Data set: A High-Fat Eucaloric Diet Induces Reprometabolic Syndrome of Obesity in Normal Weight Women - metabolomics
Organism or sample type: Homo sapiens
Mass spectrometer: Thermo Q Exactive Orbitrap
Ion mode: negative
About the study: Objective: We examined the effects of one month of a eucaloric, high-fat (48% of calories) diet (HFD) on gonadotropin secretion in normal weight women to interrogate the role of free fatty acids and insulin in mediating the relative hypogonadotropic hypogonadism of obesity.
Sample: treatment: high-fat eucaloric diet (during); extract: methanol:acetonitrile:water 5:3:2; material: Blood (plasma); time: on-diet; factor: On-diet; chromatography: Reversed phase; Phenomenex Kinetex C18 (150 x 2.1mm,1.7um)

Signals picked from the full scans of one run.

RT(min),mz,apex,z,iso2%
2.00,257.176,2.3e5,-,-
2.00,73.028,1.9e5,-,-
2.00,473.283,1.7e5,-,-
2.00,419.248,1.7e5,1,-
2.00,152.034,1.5e5,-,-
2.00,666.400,1.4e5,-,-
2.00,884.536,1.4e5,-,-
2.00,526.315,1.3e5,-,-
2.00,277.145,1.2e5,-,-
2.00,673.482,1.2e5,-,-
2.00,506.325,9.6e4,-,-
2.00,343.071,8.3e4,-,-
2.00,900.481,8.2e4,1,-
2.00,590.347,7.1e4,-,-
2.00,483.245,6.2e4,-,-
2.00,353.217,5.8e4,-,-
2.00,624.352,5.8e4,-,-
2.00,389.237,5.5e4,-,-
2.00,291.164,5.4e4,-,-
2.00,722.426,5.3e4,-,-
2.00,355.249,4.5e4,-,-
2.00,506.289,3.7e4,-,-
2.01,407.281,3.6e5,1,-
2.01,808.514,2.5e5,1,-
2.01,199.170,1.7e5,-,-
2.01,568.363,1.6e5,-,-
2.01,803.564,1.4e5,-,-
2.01,453.286,1.4e5,-,-
2.01,211.127,1.0e5,-,-
2.01,524.148,1.0e5,-,-
2.01,497.129,8.9e4,-,-
2.01,417.232,8.1e4,-,-
2.01,373.242,7.4e4,-,-
2.01,269.176,7.0e4,-,-
2.01,97.613,5.8e4,-,-
2.01,419.230,5.7e4,-,-
2.01,263.129,5.3e4,-,-
2.01,745.551,5.0e4,-,-
2.01,313.166,4.5e4,-,-
2.01,653.387,4.2e4,-,-
2.01,826.525,4.2e4,-,-
2.02,528.310,1.2e5,-,-
2.02,854.498,1.2e5,1,-
2.02,299.198,9.1e4,-,-
2.02,560.300,6.2e4,-,-
2.02,433.263,5.7e4,-,-
2.02,257.133,5.7e4,-,-
2.02,857.675,5.5e4,-,-
2.02,143.045,5.4e4,-,-
2.02,270.208,1.6e5,-,-
2.02,272.187,6.0e4,-,-
2.03,583.257,6.4e4,-,-
2.03,225.113,5.5e4,-,-
2.03,343.213,1.6e5,-,-
2.03,638.368,7.4e4,-,-
2.03,667.403,5.1e4,-,-
2.03,569.366,4.8e4,-,-
2.03,529.314,4.3e4,-,-
2.03,156.000,3.9e4,-,-
2.04,209.118,1.6e5,-,-
2.04,501.111,1.1e5,-,-
2.04,599.321,7.7e4,-,-
2.04,521.119,6.3e4,-,-
2.04,582.379,6.3e4,-,-
2.04,268.192,5.4e4,-,-
2.04,185.117,4.2e4,-,-
2.04,297.047,1.8e5,-,-
2.04,153.091,1.1e5,-,-
2.04,507.157,8.0e4,-,-
2.04,315.058,6.6e4,-,-
2.05,652.384,1.0e5,-,-
2.05,160.934,7.9e4,-,-
2.05,157.900,5.3e4,-,-
2.06,119.034,2.8e5,-,-
2.06,215.051,2.0e5,-,-
2.06,215.165,2.4e5,1,-
2.06,142.019,9.4e4,-,-
2.06,612.332,9.2e4,-,-
2.06,262.976,4.2e4,-,-
2.06,176.082,4.1e4,-,-
2.06,115.029,4.0e4,-,-
2.06,431.247,3.8e4,-,-
2.07,503.109,2.5e5,1,20
2.07,213.149,2.2e5,-,-
2.07,437.291,1.1e5,-,-
2.07,248.960,1.0e5,-,-
2.07,828.577,9.4e4,-,-
2.07,256.846,5.9e4,-,-
2.07,319.195,4.5e4,-,-
2.07,311.118,9.6e4,-,-
2.07,817.580,7.9e4,-,-
2.07,422.257,6.9e4,-,-
2.07,237.150,6.4e4,-,-
2.07,435.242,5.1e4,-,-
2.07,680.415,4.9e4,-,-
2.08,285.066,1.7e5,-,-
2.08,224.027,1.6e5,-,-
2.08,225.025,1.1e5,-,-
2.08,299.187,7.7e4,-,-
2.08,291.160,6.7e4,-,-
2.08,91.021,6.0e4,-,-
2.08,432.179,5.8e4,-,-
2.08,580.362,2.9e5,1,-
2.08,286.203,1.0e5,-,-
2.08,116.924,9.2e4,-,-
2.08,497.168,8.1e4,-,-
2.08,272.187,6.0e4,-,-
2.09,445.192,5.6e4,-,-
2.09,340.203,5.3e4,-,-
2.10,271.192,1.4e5,-,-
2.10,162.953,3.3e5,-,-
2.10,391.234,4.5e4,-,-
2.10,197.191,4.2e4,-,-
2.10,295.192,4.2e4,-,-
2.11,417.268,2.3e5,-,-
2.11,421.148,1.4e5,-,-
2.11,371.139,1.4e5,-,-
2.11,102.955,1.0e5,-,-
2.11,239.165,9.8e4,-,-
2.11,420.153,8.8e4,-,-
2.11,425.131,8.7e4,-,-
2.11,155.107,7.8e4,-,-
2.11,448.167,7.8e4,-,-
2.11,361.278,6.6e4,-,-
2.11,359.119,5.2e4,-,-
2.11,371.226,5.1e4,-,-
2.11,886.553,5.1e4,-,-
2.11,167.107,1.2e5,-,-
2.11,404.256,1.1e5,-,-
2.12,802.561,3.2e5,-,-
2.12,277.145,1.4e5,-,-
2.12,469.193,7.9e4,-,-
2.12,359.245,5.6e4,-,-
2.12,360.266,4.4e4,-,-
2.12,395.240,4.2e4,-,-
2.12,419.284,3.5e5,-,-
2.12,282.208,3.1e5,1,-
2.12,421.263,1.6e5,-,-
2.12,816.577,1.6e5,-,-
2.12,339.236,1.0e5,-,-
2.12,343.268,7.0e4,-,-
2.12,480.311,6.0e4,-,-
2.12,213.186,5.6e4,-,-
2.12,135.044,4.2e4,-,-
2.13,219.102,1.0e5,-,-
2.13,418.271,6.1e4,-,-
2.13,207.139,6.0e4,-,-
2.13,357.229,5.7e4,-,-
2.13,319.177,5.6e4,-,-
2.13,233.155,5.0e4,-,-
2.14,193.123,2.5e5,-,-
2.14,357.247,1.4e5,-,-
2.14,191.107,1.3e5,-,-
2.14,375.258,5.9e4,-,-
2.14,85.028,5.3e4,-,-
2.14,367.198,5.2e4,-,-
2.14,509.261,4.9e4,-,-
2.14,419.152,4.0e5,-,-
2.14,243.197,2.9e5,-,-
2.14,468.191,2.2e5,-,-
2.14,359.263,1.7e5,-,-
2.14,353.184,1.2e5,-,-
2.14,420.287,1.1e5,-,-
2.14,371.066,9.7e4,-,-
2.14,435.278,8.2e4,-,-
2.14,249.149,6.7e4,-,-
2.14,351.181,6.2e4,-,-
2.14,502.112,5.9e4,-,-
2.14,229.084,5.0e4,-,-
2.14,297.207,4.8e4,-,-
2.15,473.218,3.4e5,1,-
2.15,211.134,1.9e5,-,-
2.15,106.035,1.0e5,-,-
2.15,309.207,1.7e5,-,-
2.16,283.110,6.2e4,-,-
2.16,143.045,4.2e4,-,-
2.16,433.152,1.6e5,-,-
2.16,385.171,9.1e4,-,-
2.17,229.181,2.5e5,-,-
2.17,792.548,1.2e5,-,-
2.17,225.110,7.4e4,-,-
2.17,285.207,2.6e5,-,-
2.17,481.266,5.8e4,-,-
2.17,240.077,4.9e4,-,-
2.18,765.527,2.5e5,-,-
2.18,413.166,2.1e5,-,-
2.18,431.178,1.5e5,-,-
2.18,371.244,9.0e4,-,-
2.18,84.725,8.1e4,-,-
2.18,448.167,6.7e4,-,-
2.18,804.571,6.1e4,-,-
2.18,532.250,4.7e4,-,-
2.19,789.528,2.3e5,-,-
2.19,491.144,1.7e5,-,-
2.19,778.564,7.9e4,-,-
2.19,85.173,6.7e4,-,-
2.19,861.549,5.1e4,-,-
2.19,740.516,4.4e4,-,-
2.19,84.836,3.9e4,-,-
2.19,225.149,1.0e5,-,-
2.19,786.508,5.7e4,-,-
2.19,451.292,4.6e4,-,-
2.19,86.062,4.6e4,-,-
2.20,315.075,3.5e5,-,-
2.20,91.021,2.8e5,-,-
2.20,297.047,1.6e5,-,-
2.20,359.084,1.4e5,-,-
2.20,253.181,1.2e5,-,-
2.20,506.137,6.7e4,-,-
2.20,411.385,5.0e4,-,-
2.20,406.307,4.5e4,-,-
2.21,467.252,1.1e5,-,-
2.21,257.212,9.1e4,-,-
2.21,760.493,7.5e4,-,-
2.21,343.171,5.0e4,-,-
2.21,716.525,7.6e4,-,-
2.22,257.176,3.3e5,-,-
2.22,241.181,2.7e5,-,-
2.22,438.295,1.3e5,-,-
2.22,315.254,1.0e5,-,-
2.22,116.924,8.5e4,-,-
2.22,253.217,6.8e4,-,-
2.22,377.255,5.1e4,-,-
2.23,451.307,2.3e5,1,-
2.23,178.073,8.2e4,-,-
2.23,192.088,7.7e4,-,-
2.23,168.077,7.6e4,-,-
2.23,162.086,7.2e4,-,-
2.23,162.030,6.4e4,-,-
2.23,124.058,6.1e4,-,-
2.23,185.046,5.9e4,-,-
2.23,119.048,5.2e4,-,-
2.24,367.225,5.4e4,-,-
2.24,84.021,5.2e4,-,-
2.24,405.304,2.3e5,-,-
2.24,531.248,1.4e5,-,-
2.24,449.295,1.4e5,-,-
2.24,299.223,1.1e5,-,-
2.24,241.217,8.5e4,-,-
2.24,84.019,5.7e4,-,-
2.24,159.938,5.6e4,-,-
2.24,747.567,4.8e4,-,-
2.25,239.126,1.0e5,-,-
2.25,453.323,9.5e4,-,-
2.26,255.197,1.9e5,-,-
2.26,295.228,1.4e5,-,-
2.26,237.149,1.2e5,-,-
2.27,403.289,3.8e5,-,-
2.27,343.171,9.0e4,-,-
2.27,724.529,8.4e4,-,-
2.27,421.300,8.0e4,-,-
2.27,174.041,6.5e4,-,-
2.27,102.955,6.4e4,-,-
2.28,137.071,1.4e5,-,-
2.28,207.088,1.0e5,-,-
2.28,141.066,1.0e5,-,-
2.28,197.057,1.0e5,-,-
2.28,270.111,9.2e4,-,-
2.28,231.089,8.8e4,-,-
2.28,296.127,8.2e4,-,-
2.28,263.105,8.0e4,-,-
2.28,688.582,8.0e4,-,-
2.28,245.115,7.9e4,-,-
2.28,213.097,7.8e4,-,-
2.28,307.143,7.6e4,-,-
2.28,218.068,6.7e4,-,-
2.28,176.065,6.5e4,-,-
2.28,221.104,6.3e4,-,-
2.28,149.071,6.2e4,-,-
2.28,106.010,5.8e4,-,-
2.29,221.154,6.7e4,-,-
2.29,96.044,6.6e4,-,-
2.29,243.196,2.3e5,-,-
2.29,431.318,1.4e5,-,-
2.29,129.975,6.6e4,-,-
2.29,587.239,6.1e4,-,-
2.30,341.174,2.2e5,-,-
2.30,404.292,1.2e5,-,-
2.30,363.255,6.1e4,-,-
2.30,417.305,4.9e4,-,-
2.30,233.155,3.8e5,-,-
2.31,861.550,6.7e4,-,-
2.31,817.580,5.8e4,-,-
2.31,166.040,2.9e5,-,-
2.31,313.239,2.5e5,-,-
2.31,354.203,1.3e5,-,-
2.32,149.008,1.3e5,-,-
2.32,387.098,1.1e5,-,-
2.32,375.269,8.9e4,-,-
2.32,507.191,6.2e4,-,-
2.33,778.565,7.7e4,-,-
2.34,467.233,2.8e5,1,-
2.34,129.029,8.0e4,-,-
2.34,427.182,7.6e4,-,-
2.34,545.210,7.3e4,-,-
2.35,612.332,6.7e4,-,-
2.35,614.358,6.2e4,-,-
2.35,472.259,5.6e4,-,-
2.35,283.228,7.7e4,-,-
2.35,343.268,6.8e4,-,-
2.35,467.252,5.9e4,-,-
2.35,143.070,5.6e4,-,-
2.35,451.292,4.7e4,-,-
2.36,205.159,2.1e5,-,-
2.36,716.524,6.9e4,-,-
2.36,294.111,5.8e4,-,-
2.37,250.145,2.5e5,-,-
2.37,521.259,1.7e5,-,-
2.37,123.038,8.8e4,-,-
2.37,126.066,6.9e4,-,-
2.37,84.019,6.8e4,-,-
2.37,154.040,7.3e4,-,-
2.37,209.083,6.8e4,-,-
2.37,221.104,6.3e4,-,-
2.37,174.041,5.7e4,-,-
2.38,232.120,7.7e4,-,-
2.38,115.919,6.9e4,-,-
2.38,188.082,6.5e4,-,-
2.38,253.084,6.2e4,-,-
2.38,257.212,1.4e5,-,-
2.39,456.271,1.5e5,-,-
2.39,185.046,6.9e4,-,-
2.41,529.466,1.4e5,-,-
2.41,126.030,7.4e4,-,-
2.42,249.186,1.2e5,-,-
2.42,361.278,8.4e4,-,-
2.42,105.018,5.0e4,-,-
2.42,96.044,5.8e4,-,-
2.43,299.259,3.3e5,-,-
2.43,526.203,2.0e5,1,-
2.43,779.518,2.0e5,-,-
2.43,535.274,1.1e5,-,-
2.43,446.242,1.0e5,-,-
2.43,701.595,8.2e4,-,-
2.43,688.581,8.0e4,-,-
2.43,176.065,7.6e4,-,-
2.43,507.191,7.1e4,-,-
2.43,463.343,6.7e4,-,-
2.43,189.097,6.3e4,-,-
2.43,313.239,5.5e4,-,-
2.43,444.245,2.5e5,-,-
2.43,527.254,1.3e5,-,-
2.43,509.261,1.2e5,-,-
2.43,614.358,9.8e4,-,-
2.43,545.264,8.7e4,-,-
2.43,205.109,6.8e4,-,-
2.43,169.061,6.7e4,-,-
2.43,472.259,6.5e4,-,-
2.44,206.076,7.1e4,-,-
2.44,299.202,1.5e5,-,-
2.46,101.034,6.8e4,-,-
2.46,190.081,5.7e4,-,-
2.47,223.028,1.3e5,-,-
2.47,164.082,3.3e5,-,-
2.47,180.077,2.9e5,-,-
2.47,396.348,2.8e5,1,-
2.47,174.066,2.7e5,-,-
2.47,110.043,2.3e5,-,-
2.47,111.055,2.0e5,-,-
2.47,127.050,2.0e5,-,-
2.47,112.050,1.9e5,-,-
2.47,192.077,1.8e5,-,-
2.47,219.088,1.8e5,-,-
2.47,470.286,1.5e5,-,-
2.47,135.038,1.3e5,-,-
2.47,317.127,1.2e5,-,-
2.47,209.083,1.1e5,-,-
2.47,273.111,1.1e5,-,-
2.47,125.071,1.1e5,-,-
2.47,231.088,1.0e5,-,-
2.47,232.120,1.0e5,-,-
2.47,110.023,9.6e4,-,-
2.47,265.096,9.5e4,-,-
2.47,382.333,9.1e4,-,-
2.47,218.068,8.9e4,-,-
2.47,206.068,8.7e4,-,-
2.47,253.217,8.7e4,-,-
2.47,84.020,8.4e4,-,-
2.47,389.331,8.2e4,-,-
2.47,116.034,7.3e4,-,-
2.47,373.278,7.1e4,-,-
2.47,149.071,6.8e4,-,-
2.47,112.998,6.8e4,-,-
2.48,377.274,2.0e5,-,-
2.48,492.282,1.0e5,-,-
2.48,211.081,9.4e4,-,-
2.48,112.039,6.1e4,-,-
2.48,141.029,6.0e4,-,-
2.48,301.218,2.6e5,-,-
2.49,214.109,4.0e5,-,-
2.49,251.105,3.9e5,-,-
2.49,197.083,3.3e5,-,-
2.49,172.070,3.1e5,-,-
2.49,135.055,3.1e5,-,-
2.49,253.121,3.0e5,-,-
2.49,203.093,3.0e5,-,-
2.49,202.109,3.0e5,-,-
2.49,241.121,2.9e5,-,-
2.49,122.071,2.8e5,-,-
2.49,187.098,2.8e5,-,-
